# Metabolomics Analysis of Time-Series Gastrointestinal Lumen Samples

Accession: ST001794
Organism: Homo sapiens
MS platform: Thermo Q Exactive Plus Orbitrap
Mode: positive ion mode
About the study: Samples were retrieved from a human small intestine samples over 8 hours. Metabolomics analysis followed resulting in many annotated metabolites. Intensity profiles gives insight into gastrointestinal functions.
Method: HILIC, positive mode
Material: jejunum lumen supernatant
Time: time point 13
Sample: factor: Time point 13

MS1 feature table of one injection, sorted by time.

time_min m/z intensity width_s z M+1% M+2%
1.03 254.2121 4.2e5 2 - - -
1.03 278.2695 4.0e5 2 - - -
1.03 250.0386 3.8e5 2 - - -
1.04 370.2960 2.6e6 2 1 25 -
1.04 208.1701 1.6e6 2 1 13 -
1.04 209.1542 1.4e6 4 - - -
1.04 292.2853 1.2e6 2 1 18 -
1.04 233.1324 6.9e5 2 - - -
1.04 107.0705 6.4e5 3 - - -
1.04 173.1329 5.6e5 2 - - -
1.04 381.1551 5.1e5 2 - - -
1.04 209.1780 4.8e5 2 - - -
1.04 249.2064 4.6e5 2 - - -
1.04 336.3267 4.3e5 3 1 27 -
1.05 192.1387 2.8e6 2 1 13 -
1.05 584.2641 2.6e6 3 - - -
1.05 414.3222 2.3e6 2 1 26 -
1.05 529.2091 1.2e6 2 1 33 -
1.05 354.3374 8.7e5 2 1 20 -
1.05 299.1395 8.1e5 2 1 16 -
1.05 233.2117 7.3e5 2 - - -
1.05 200.1650 4.6e5 2 - - -
1.05 336.3115 4.1e5 3 - - -
1.05 202.1443 4.0e5 2 - - -
1.06 74.0966 2.3e6 3 - - -
1.06 308.2802 2.1e6 2 1 20 -
1.06 291.2536 1.0e6 2 - - -
1.06 305.2119 7.6e5 2 1 24 -
1.06 239.1284 7.3e5 2 1 18 -
1.06 163.0757 6.9e5 2 - - -
1.06 323.2223 4.8e5 2 - - -
1.06 611.2875 4.8e5 2 - - -
1.07 368.2802 1.8e6 2 1 22 -
1.07 332.2802 1.6e6 2 1 20 -
1.07 191.1798 7.5e5 2 - - -
1.07 360.3115 6.3e5 2 - - -
1.07 375.3225 4.5e5 2 - - -
1.07 458.3486 1.1e6 2 1 29 -
1.07 424.1513 4.8e5 2 - - -
1.08 136.0219 1.3e6 2 - - -
1.08 376.3066 1.1e6 2 1 20 -
1.08 274.1443 1.1e6 2 1 19 -
1.08 88.1122 8.4e5 7 - - -
1.08 295.2274 8.2e5 2 1 21 -
1.08 235.1546 6.8e5 2 - - -
1.08 101.0599 4.4e5 2 - - -
1.08 340.2852 4.1e5 2 - - -
1.09 422.3748 1.0e6 2 1 27 -
1.09 502.3746 4.6e5 2 1 33 -
1.09 293.2117 4.2e5 2 - - -
1.09 356.2802 3.9e5 3 1 25 -
1.10 285.1240 1.4e6 2 1 18 -
1.10 200.2013 7.1e5 2 - - -
1.10 227.0918 4.1e5 2 - - -
1.10 304.1763 3.8e5 2 - - -
1.10 131.1070 8.9e5 2 - - -
1.10 60.0447 8.6e5 11 - - -
1.10 180.1022 7.7e5 2 - - -
1.10 73.0649 7.5e5 3 - - -
1.11 74.0966 2.2e6 4 - - -
1.11 138.0553 2.1e6 2 1 8 -
1.11 224.1861 2.0e6 4 1 14 -
1.11 629.2255 1.4e6 3 1 41 -
1.11 240.1810 7.1e5 2 - - -
1.11 252.2176 6.8e5 3 - - -
1.11 333.1453 6.3e5 3 1 21 -
1.11 257.2228 6.1e5 2 - - -
1.11 124.0872 5.1e5 75 - - -
1.11 149.0600 4.4e5 2 - - -
1.12 172.1700 7.4e5 2 - - -
1.12 107.0705 4.1e5 3 - - -
1.13 273.2543 2.5e6 2 1 16 -
1.13 212.0204 2.0e6 2 - - -
1.13 180.1599 6.4e5 3 - - -
1.14 171.1495 1.4e6 3 1 10 -
1.14 661.2519 4.8e5 3 1 42 -
1.14 356.2439 4.7e5 2 - - -
1.14 311.1859 4.6e5 2 - - -
1.14 386.3095 4.6e5 2 - - -
1.15 214.1804 2.7e6 3 1 12 -
1.15 74.0966 2.2e6 4 - - -
1.15 259.2387 7.5e5 3 1 18 -
1.15 102.0916 6.2e5 2 - - -
1.15 432.2388 5.9e5 2 1 29 -
1.15 149.1175 5.0e5 2 - - -
1.16 183.1021 9.7e5 2 - - -
1.16 246.1706 6.4e5 3 1 14 -
1.16 363.1558 4.9e5 2 1 23 -
1.16 218.1393 4.1e5 2 - - -
1.17 200.1650 2.1e6 3 1 13 -
1.17 245.2230 5.5e5 3 1 21 -
1.17 330.2646 4.4e5 5 1 26 -
1.18 336.2387 8.2e5 2 - - -
1.18 372.3482 5.7e5 2 - - -
1.18 201.1603 3.8e5 2 - - -
1.18 347.1609 6.3e5 6 1 28 -
1.18 126.0552 4.8e5 2 - - -
1.19 303.1347 1.7e6 2 1 16 -
1.19 227.1646 7.1e5 3 1 16 -
1.19 301.0383 4.2e5 2 - - -
1.19 364.1069 4.0e5 2 - - -
1.19 224.1498 4.0e5 3 - - -
1.20 111.0918 1.6e6 2 - - -
1.20 392.0654 5.3e5 2 - - -
1.20 273.0070 5.2e5 3 - - -
1.20 193.0500 4.7e5 3 - - -
1.20 290.2332 4.0e5 3 - - -
1.21 74.0966 2.2e6 5 - - -
1.21 367.0127 1.1e6 2 1 12 -
1.21 196.1186 7.5e5 2 - - -
1.21 179.0918 5.6e5 2 - - -
1.21 315.2537 5.2e5 2 - - -
1.21 259.0753 5.0e5 2 - - -
1.22 118.0654 2.6e6 3 - - -
1.22 88.1123 8.6e5 7 - - -
1.22 152.1284 8.4e5 2 1 9 -
1.22 109.1014 7.1e5 1 1 13 -
1.22 89.0599 6.7e5 2 - - -
1.22 101.0793 6.1e5 14 - - -
1.22 73.0649 4.8e5 2 - - -
1.22 217.1914 1.4e6 2 1 12 -
1.22 240.1447 1.4e6 2 - - -
1.22 223.1182 8.3e5 2 - - -
1.22 155.1070 7.1e5 2 1 6 -
1.22 214.0339 6.4e5 4 1 10 -
1.22 214.1444 4.5e5 7 - - -
1.23 186.1493 1.2e6 5 1 12 -
1.23 94.0652 5.2e5 2 - - -
1.24 287.1397 1.1e6 3 1 22 -
1.26 102.1279 1.2e6 4 - - -
1.26 80.0496 9.5e5 2 - - -
1.26 244.0280 4.1e5 2 - - -
1.26 368.1171 8.0e5 2 - - -
1.26 287.0228 5.8e5 2 - - -
1.26 347.1246 4.5e5 2 - - -
1.27 158.1179 1.4e6 3 1 10 -
1.27 95.0857 6.0e5 3 - - -
1.27 237.1704 3.8e5 3 - - -
1.27 103.0060 3.8e5 2 - - -
1.28 238.2019 1.0e6 2 1 8 -
1.28 214.1018 8.9e5 8 - - -
1.28 210.1706 8.0e5 2 - - -
1.28 214.1482 5.8e5 7 - - -
1.28 117.0913 3.8e5 2 - - -
1.29 141.0007 2.5e6 8 - - -
1.29 77.0387 1.5e6 3 - - -
1.29 514.1388 5.7e5 2 1 16 -
1.29 214.0305 5.5e5 2 - - -
1.29 218.1182 4.5e5 3 - - -
1.29 591.3181 4.0e5 4 - - -
1.29 590.3102 3.9e5 4 - - -
1.29 216.1961 1.7e6 2 1 11 -
1.29 252.0544 6.1e5 2 - - -
1.29 124.0396 5.7e5 2 - - -
1.30 165.1126 3.8e5 2 - - -
1.31 434.0761 2.4e6 3 1 18 4
1.31 451.1027 1.0e6 2 1 18 -
1.32 209.1389 7.4e5 2 - - -
1.32 329.1327 7.1e5 4 1 26 66
1.33 74.0966 2.2e6 3 - - -
1.33 417.0495 1.5e6 2 - - -
1.33 102.1280 1.3e6 7 - - -
1.33 404.1744 4.8e5 2 - - -
1.33 88.1123 8.4e5 6 1 9 -
1.33 272.2228 7.8e5 2 - - -
1.33 597.2721 4.7e5 4 1 47 -
1.33 418.1898 3.9e5 2 - - -
1.34 271.1118 2.2e6 2 1 12 -
1.34 208.0431 4.9e5 2 - - -
1.34 214.0302 4.7e5 3 - - -
1.35 354.1192 2.5e6 2 1 20 -
1.35 337.0925 1.5e6 2 1 21 -
1.35 163.0393 1.0e6 2 - - -
1.36 209.0927 6.2e5 2 - - -
1.36 84.0446 6.0e5 2 - - -
1.37 152.0709 2.5e6 1 - - -
1.37 158.0815 4.0e5 2 - - -
1.37 168.0659 1.6e6 2 - - -
1.37 386.0549 4.5e5 2 - - -
1.37 293.0810 4.1e5 2 - - -
1.38 234.1341 6.4e5 2 - - -
1.39 451.1028 4.6e5 3 1 17 -
1.39 207.0593 4.1e5 3 - - -
1.40 374.1276 4.6e5 2 - - -
1.41 162.0553 2.0e6 2 1 10 -
1.41 242.0124 7.6e5 2 1 10 -
1.41 319.0820 4.8e5 2 - - -
1.41 417.0495 4.6e5 3 1 25 -
1.41 337.0925 1.0e6 3 - - -
1.42 88.0759 2.8e6 8 - - -
1.43 74.0966 2.0e6 4 - - -
1.43 422.0760 1.8e6 3 1 18 -
1.43 322.1673 1.5e6 2 1 14 -
1.43 198.0588 1.5e6 2 - - -
1.43 294.1359 1.0e6 2 - - -
1.43 405.0494 7.4e5 2 - - -
1.43 370.0964 7.1e5 2 1 26 -
1.43 290.1394 5.5e5 2 - - -
1.43 259.0989 4.4e5 2 - - -
1.43 325.0926 4.1e5 2 - - -
1.43 278.0157 3.9e5 2 - - -
1.44 123.1000 7.2e5 8 - - -
1.44 242.9962 4.3e5 4 - - -
1.45 368.1347 4.3e5 2 - - -
1.45 438.3586 7.2e5 2 1 33 -
1.46 212.1652 2.5e6 2 1 13 -
1.46 275.2336 1.2e6 2 - - -
1.46 451.1027 9.0e5 2 - - -
1.46 286.0387 4.7e5 2 - - -
1.47 412.2450 2.0e6 2 1 24 -
1.47 457.3030 7.2e5 2 - - -
1.47 266.1029 4.0e5 3 - - -
1.48 124.0760 4.1e5 4 - - -
1.50 88.0759 2.7e6 3 - - -
1.50 110.0603 1.9e6 2 - - -
1.50 180.0659 1.8e6 2 - - -
1.50 266.0812 1.4e6 2 - - -
1.50 260.0230 1.3e6 2 - - -
1.50 163.0393 1.3e6 2 1 12 -
1.50 277.0860 9.8e5 2 - - -
1.50 449.0757 9.3e5 2 - - -
1.50 383.0916 9.0e5 2 - - -
1.50 319.1294 8.0e5 3 1 19 16
1.50 369.1189 6.9e5 2 - - -
1.50 169.0975 6.1e5 2 - - -
1.50 254.0099 5.0e5 2 - - -
1.50 253.1341 4.7e5 3 - - -
1.50 273.0548 4.7e5 2 - - -
1.51 198.1493 2.9e6 2 - - -
1.51 216.1599 2.3e6 2 - - -
1.51 348.2753 1.7e6 2 1 20 -
1.51 289.1190 1.1e6 6 1 19 -
1.51 448.0916 7.5e5 2 1 18 -
1.51 347.1608 6.2e5 2 - - -
1.51 261.2181 6.1e5 2 - - -
1.51 227.0918 5.6e5 3 - - -
1.51 195.1135 5.0e5 2 - - -
1.51 195.1383 4.9e5 2 - - -
1.51 295.2276 4.3e5 2 - - -
1.51 213.0764 4.1e5 2 - - -
1.51 209.1389 4.1e5 2 - - -
1.51 213.1490 3.8e5 2 - - -
1.51 184.1337 1.5e6 1 - - -
1.51 443.3014 1.2e6 2 1 14 -
1.51 599.2875 1.2e6 2 - - -
1.51 202.1442 1.0e6 2 - - -
1.51 497.3486 9.1e5 2 1 33 -
1.51 593.3351 8.0e5 2 - - -
1.51 595.3502 6.5e5 1 1 36 -
1.51 479.3378 5.9e5 2 - - -
1.51 469.3170 5.7e5 2 - - -
1.51 223.1696 5.7e5 3 - - -
1.51 331.1293 5.6e5 2 - - -
1.51 484.3286 5.0e5 2 1 26 -
1.51 598.2798 5.0e5 2 - - -
1.51 486.3442 4.5e5 2 - - -
1.51 279.1346 4.1e5 2 - - -
1.51 221.1538 4.1e5 3 - - -
1.51 451.3063 4.0e5 2 - - -
1.51 510.3437 4.0e5 2 - - -
1.52 333.1452 1.8e6 3 1 20 -
1.52 495.3328 8.2e5 2 1 35 -
1.52 530.3702 6.7e5 2 - - -
1.52 523.3641 6.2e5 2 1 35 -
1.52 441.2856 4.8e5 2 - - -
1.52 239.1647 4.1e5 3 - - -
1.52 245.1391 3.9e5 2 - - -
1.52 477.3220 3.9e5 2 - - -
1.52 558.4017 3.8e5 2 - - -
1.52 237.1489 3.8e5 3 - - -
1.53 305.1867 1.0e6 2 - - -
1.53 142.1230 9.8e5 1 - - -
1.53 236.0923 9.4e5 2 - - -
1.53 301.1191 9.3e5 3 - - -
1.53 180.1023 8.4e5 2 - - -
1.53 335.1609 4.2e5 2 - - -
1.53 349.1401 3.9e5 2 - - -
1.54 144.1023 2.0e6 2 - - -
1.54 303.1710 1.6e6 2 1 20 -
1.54 102.1279 1.4e6 14 1 8 -
1.54 88.1123 9.5e5 9 1 7 -
1.54 126.0916 4.5e5 2 - - -
1.54 153.0914 4.2e5 2 - - -
1.55 299.1398 1.9e6 2 1 20 -
1.55 397.2127 4.6e5 2 - - -
1.55 330.1579 4.4e5 2 - - -
1.55 399.2287 4.3e5 2 - - -
1.55 245.0886 6.5e5 1 - - -
1.55 123.0555 5.8e5 2 - - -
1.56 214.0319 5.4e5 3 1 11 -
1.56 86.0601 4.7e5 1 - - -
1.57 60.0447 1.3e6 3 - - -
1.58 468.2826 1.7e6 3 1 23 -
1.58 513.3407 7.4e5 3 1 28 -
1.59 214.1022 8.6e5 19 - - -
1.60 77.0388 1.6e6 19 1 7 -
1.60 214.0297 4.3e5 1 - - -
1.62 280.0492 7.5e5 4 1 11 -
1.62 118.0865 4.0e5 3 - - -
1.63 88.0759 3.0e6 3 - - -
1.63 181.0724 9.8e5 2 - - -
1.63 412.2448 4.3e5 7 1 25 -
1.64 89.0598 6.8e5 2 - - -
1.64 324.1296 3.9e5 3 - - -
1.65 240.1811 2.6e6 3 1 13 -
1.65 133.0862 8.3e5 3 - - -
1.65 434.0761 6.9e5 3 1 20 -
1.65 177.1125 4.3e5 3 - - -
1.66 88.1123 8.8e5 19 - - -
1.66 77.0388 1.6e6 11 - - -
1.66 214.1022 9.5e5 64 - - -
1.66 79.0214 5.5e5 1 - - -
1.66 214.0343 5.3e5 8 - - -
1.67 74.0966 2.1e6 10 - - -
1.67 152.0709 1.6e6 2 - - -
1.68 88.0759 3.0e6 4 - - -
1.68 79.0214 1.4e6 2 - - -
1.69 182.0817 1.2e6 4 1 8 -
1.70 279.0652 2.1e6 4 1 10 4
1.70 256.1760 1.8e6 3 1 12 -
1.70 102.1279 1.3e6 5 - - -
1.70 214.1484 6.1e5 15 - - -
1.70 110.0603 5.1e5 3 - - -
1.71 89.0599 1.7e6 2 - - -
1.71 133.0862 7.4e5 3 - - -
1.71 277.0860 7.4e5 5 1 12 -
1.71 254.0099 6.2e5 5 1 8 -
1.71 322.1438 5.5e5 4 - - -
1.71 278.0337 4.9e5 6 - - -
1.71 173.0789 4.3e5 2 - - -
1.71 484.1282 3.9e5 3 1 21 -
1.72 299.1609 1.2e6 9 1 15 -
1.72 301.1190 7.0e5 7 1 27 -
1.72 299.1399 6.8e5 6 1 31 -
1.73 285.1451 6.3e5 11 - - -
1.73 260.0230 4.2e5 4 - - -
1.73 300.2024 1.2e6 3 1 16 -
1.73 241.1188 5.1e5 3 - - -
1.73 283.1758 4.0e5 3 - - -
1.74 170.1179 4.3e5 6 - - -
1.75 522.0746 1.5e6 3 1 23 9
1.75 208.0972 4.2e5 4 - - -
1.77 332.3319 1.7e6 2 1 24 -
1.77 118.0865 6.5e5 3 - - -
1.77 325.1766 6.4e5 9 - - -
1.77 214.0300 3.8e5 8 - - -
1.78 344.2288 1.1e6 3 1 17 -
1.79 236.0923 4.4e5 5 - - -
1.80 304.3007 1.1e6 2 1 22 -
1.81 396.1120 1.7e6 6 1 19 -
1.81 213.0988 8.4e5 11 - - -
1.81 110.0603 4.3e5 5 - - -
1.82 388.2551 1.2e6 2 1 19 12
1.82 276.1194 7.2e5 2 - - -
1.82 259.0931 4.8e5 2 - - -
1.82 280.1186 4.3e5 4 1 22 -
1.83 88.0760 2.7e6 3 - - -
1.83 284.3319 6.9e5 3 1 24 -
1.83 239.1493 5.4e5 5 1 13 -
1.83 256.1759 3.8e5 4 - - -
1.84 230.1029 1.9e6 3 - - -
1.84 275.1607 9.8e5 3 1 14 -
1.84 60.0447 8.2e5 17 - - -
1.85 88.0759 2.9e6 4 - - -
1.85 102.1279 1.3e6 8 - - -
1.85 432.2812 8.7e5 3 1 21 -
1.85 101.0793 5.8e5 17 - - -
1.85 426.1224 4.8e5 3 1 21 -
1.85 201.0873 4.0e5 3 - - -
1.87 261.1240 3.8e5 3 1 12 -
1.87 291.0958 2.3e6 3 1 14 3
1.87 300.1560 8.3e5 3 1 15 -
1.87 139.0505 7.6e5 4 - - -
1.87 559.2021 5.9e5 2 1 29 -
1.87 121.0399 5.3e5 4 - - -
1.87 554.2470 4.4e5 2 - - -
1.87 211.1081 4.0e5 3 - - -
1.88 310.0750 7.5e5 3 1 19 -
1.88 114.0916 4.3e5 189 - - -
1.89 293.1138 6.8e5 3 1 12 -
1.89 476.3074 5.6e5 3 1 21 -
1.90 214.1446 4.9e5 3 - - -
1.90 88.0759 2.6e6 3 - - -
1.92 271.0819 7.4e5 3 1 16 -
1.93 88.0759 2.8e6 2 - - -
1.93 464.1825 6.3e5 8 1 31 -
1.93 214.0337 5.5e5 15 - - -
1.94 88.1122 8.4e5 4 - - -
1.95 77.0388 1.5e6 14 - - -
1.95 102.1279 1.3e6 12 - - -
1.96 88.0759 2.9e6 8 - - -
1.98 74.0965 1.8e6 1 - - -
1.98 346.0961 4.3e5 3 - - -
1.99 222.0766 8.8e5 8 1 12 -
1.99 311.1609 5.9e5 8 - - -
2.00 101.0793 5.8e5 5 - - -
2.00 160.0971 4.5e5 4 - - -
2.03 583.2564 2.0e6 13 1 36 10
2.03 182.0817 9.7e5 7 - - -
2.04 88.1123 7.9e5 4 - - -
